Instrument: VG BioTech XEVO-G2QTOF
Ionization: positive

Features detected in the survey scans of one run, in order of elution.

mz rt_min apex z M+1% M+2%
455.284 5.01 8.7e2 - - -
350.150 5.01 6.1e2 - - -
439.285 5.01 1.4e3 - - -
221.190 5.01 1.3e3 - - -
723.362 5.02 1.2e3 - - -
590.285 5.02 7.6e2 - - -
457.296 5.02 1.9e3 1 43 -
735.325 5.02 1.3e3 - - -
736.316 5.02 5.7e2 - - -
721.346 5.02 1.1e3 - - -
783.383 5.02 1.1e3 1 46 -
735.302 5.02 6.7e2 - - -
662.404 5.02 6.3e2 - - -
723.356 5.02 1.2e3 1 47 -
737.318 5.02 6.0e2 1 42 -
707.373 5.03 1.0e3 - - -
590.276 5.03 7.8e2 1 44 -
380.341 5.03 1.3e3 - - -
421.272 5.03 9.5e2 - - -
823.467 5.03 8.4e2 - - -
471.266 5.03 7.4e2 - - -
575.389 5.03 7.2e2 - - -
405.280 5.03 5.7e2 - - -
359.184 5.03 5.6e2 - - -
314.258 5.03 9.3e2 - - -
271.206 5.03 7.9e2 - - -
824.440 5.03 7.9e2 - - -
644.396 5.03 7.1e2 - - -
841.441 5.03 5.9e2 - - -
519.261 5.04 1.1e3 1 34 -
575.396 5.04 1.0e3 - - -
645.412 5.04 9.9e2 - - -
783.382 5.04 9.4e2 - - -
841.462 5.04 7.7e2 - - -
590.284 5.04 7.7e2 - - -
256.213 5.04 7.4e2 - - -
413.341 5.04 6.9e2 - - -
662.399 5.04 1.3e3 - - -
231.051 5.04 1.2e3 1 9 -
539.374 5.04 1.0e3 - - -
127.039 5.04 9.3e2 - - -
551.241 5.04 6.1e2 - - -
643.385 5.04 2.0e3 1 43 -
295.242 5.04 1.9e3 1 25 -
397.347 5.04 1.1e3 - - -
285.258 5.04 8.0e2 - - -
737.339 5.04 7.2e2 - - -
557.385 5.04 2.0e3 - - -
377.321 5.04 1.7e3 1 33 -
123.117 5.04 8.7e2 - - -
606.284 5.04 8.6e2 - - -
723.369 5.04 6.6e2 - - -
665.412 5.05 1.8e3 1 37 -
645.393 5.05 1.2e3 - - -
810.336 5.05 7.0e2 - - -
325.116 5.05 6.4e2 - - -
645.405 5.05 1.4e3 - - -
583.223 5.05 1.4e3 - - -
592.294 5.05 1.2e3 1 36 14
735.316 5.05 1.0e3 - - -
608.290 5.05 1.8e3 1 38 14
453.261 5.05 7.6e2 - - -
558.385 5.05 6.9e2 1 58 -
561.404 5.05 7.3e2 1 40 -
256.215 5.05 7.0e2 - - -
253.194 5.06 9.0e2 - - -
405.280 5.06 8.0e2 - - -
460.313 5.06 6.5e2 - - -
284.133 5.06 6.1e2 - - -
574.282 5.06 1.2e3 - - -
405.271 5.06 9.5e2 - - -
435.250 5.06 7.1e2 - - -
661.408 5.06 9.4e2 - - -
256.218 5.06 6.8e2 - - -
590.286 5.06 7.0e2 - - -
397.343 5.06 5.8e2 - - -
423.286 5.07 2.2e3 - - -
551.232 5.07 1.0e3 - - -
583.228 5.07 7.8e2 - - -
568.230 5.07 9.8e2 - - -
794.359 5.07 8.3e2 - - -
599.218 5.07 1.2e3 - - -
737.333 5.07 1.1e3 1 30 -
125.097 5.07 6.9e2 - - -
397.351 5.07 6.0e2 - - -
534.229 5.07 1.0e3 - - -
665.399 5.07 7.6e2 - - -
665.422 5.08 9.7e2 - - -
608.299 5.08 5.9e2 - - -
754.344 5.08 1.0e3 - - -
608.281 5.08 1.0e3 - - -
794.347 5.08 8.0e2 - - -
424.292 5.08 7.0e2 - - -
534.222 5.08 8.6e2 - - -
557.393 5.08 7.0e2 1 42 -
549.220 5.08 8.8e2 1 35 -
195.137 5.08 6.5e2 - - -
740.351 5.09 1.5e3 - - -
469.259 5.09 9.8e2 - - -
451.249 5.09 6.1e2 - - -
574.295 5.09 6.1e2 - - -
231.048 5.09 5.8e2 - - -
741.354 5.10 5.9e2 - - -
794.360 5.10 5.9e2 - - -
325.112 5.10 5.6e2 - - -
740.330 5.10 6.4e2 - - -
395.332 5.10 8.2e2 - - -
754.312 5.10 6.1e2 - - -
295.240 5.11 7.0e2 - - -
231.052 5.11 8.3e2 - - -
469.253 5.11 5.7e2 - - -
421.271 5.11 7.4e2 - - -
805.327 5.11 9.3e2 - - -
740.346 5.11 8.4e2 - - -
806.336 5.12 7.0e2 - - -
590.287 5.12 6.0e2 - - -
201.164 5.12 8.1e2 - - -
405.278 5.12 5.9e2 - - -
439.294 5.13 1.1e3 - - -
219.175 5.13 7.2e2 - - -
739.356 5.13 7.0e2 - - -
805.339 5.13 6.5e2 - - -
405.260 5.13 6.3e2 - - -
365.142 5.14 7.7e2 - - -
458.297 5.14 9.9e2 - - -
405.266 5.14 1.2e3 1 30 -
158.961 5.14 9.4e2 - - -
111.020 5.14 9.0e2 - - -
691.367 5.14 7.0e2 - - -
459.320 5.14 6.5e2 - - -
739.344 5.15 6.8e2 - - -
421.274 5.15 1.2e3 - - -
273.224 5.15 5.8e2 - - -
517.322 5.15 8.7e2 - - -
407.294 5.15 6.6e2 - - -
1070.319 5.15 6.2e2 - - -
800.415 5.15 6.1e2 - - -
425.304 5.15 1.9e3 1 35 18
1070.083 5.15 9.2e2 - - -
1069.320 5.15 1.3e3 - - -
443.308 5.15 6.7e2 - - -
691.377 5.16 7.1e2 - - -
1069.548 5.16 6.8e2 - - -
201.165 5.16 5.8e2 - - -
311.238 5.16 5.6e2 - - -
1069.573 5.16 1.3e3 1 17 -
705.344 5.16 1.1e3 - - -
1070.071 5.16 8.0e2 - - -
1069.071 5.16 5.5e2 - - -
1069.821 5.16 1.3e3 - - -
705.351 5.16 1.1e3 - - -
517.332 5.16 7.8e2 - - -
315.142 5.17 1.2e3 - - -
1069.304 5.17 1.1e3 - - -
765.355 5.17 6.0e2 - - -
1365.378 5.17 1.3e3 - - -
149.132 5.18 1.3e3 - - -
1366.053 5.18 6.4e2 - - -
1041.808 5.19 5.8e2 - - -
1069.573 5.19 9.0e2 - - -
1174.605 5.19 7.9e2 - - -
1364.045 5.19 1.6e3 3 245 -
549.217 5.20 8.7e2 - - -
567.233 5.20 8.8e2 - - -
721.337 5.20 6.4e2 - - -
457.286 5.20 6.1e2 - - -
449.234 5.22 1.4e3 - - -
365.141 5.22 9.9e2 - - -
465.254 5.22 5.7e2 1 19 -
485.180 5.23 1.5e3 - - -
467.242 5.23 1.3e3 1 47 -
485.254 5.23 1.2e3 - - -
107.085 5.23 1.2e3 - - -
883.875 5.23 7.3e2 - - -
722.342 5.23 5.6e2 - - -
135.116 5.23 2.1e3 - - -
464.248 5.23 1.8e3 - - -
550.333 5.23 7.1e2 - - -
883.683 5.23 5.7e2 - - -
497.253 5.23 5.7e2 - - -
884.071 5.23 7.0e2 - - -
1104.091 5.23 1.9e3 - - -
776.344 5.23 1.3e3 - - -
439.276 5.23 7.9e2 - - -
388.174 5.23 6.7e2 1 30 -
1175.848 5.23 6.2e2 - - -
1216.582 5.24 1.0e3 - - -
1105.595 5.24 7.7e2 - - -
1217.567 5.24 7.3e2 - - -
1215.562 5.24 1.8e3 - - -
404.189 5.24 1.2e3 - - -
593.281 5.24 1.0e3 - - -
492.279 5.24 6.5e2 - - -
433.234 5.24 5.8e2 - - -
920.385 5.24 5.8e2 1 36 -
277.632 5.24 6.9e2 - - -
1213.047 5.24 6.5e2 - - -
522.304 5.24 5.8e2 - - -
573.279 5.24 5.6e2 - - -
1110.526 5.24 1.2e3 1 82 -
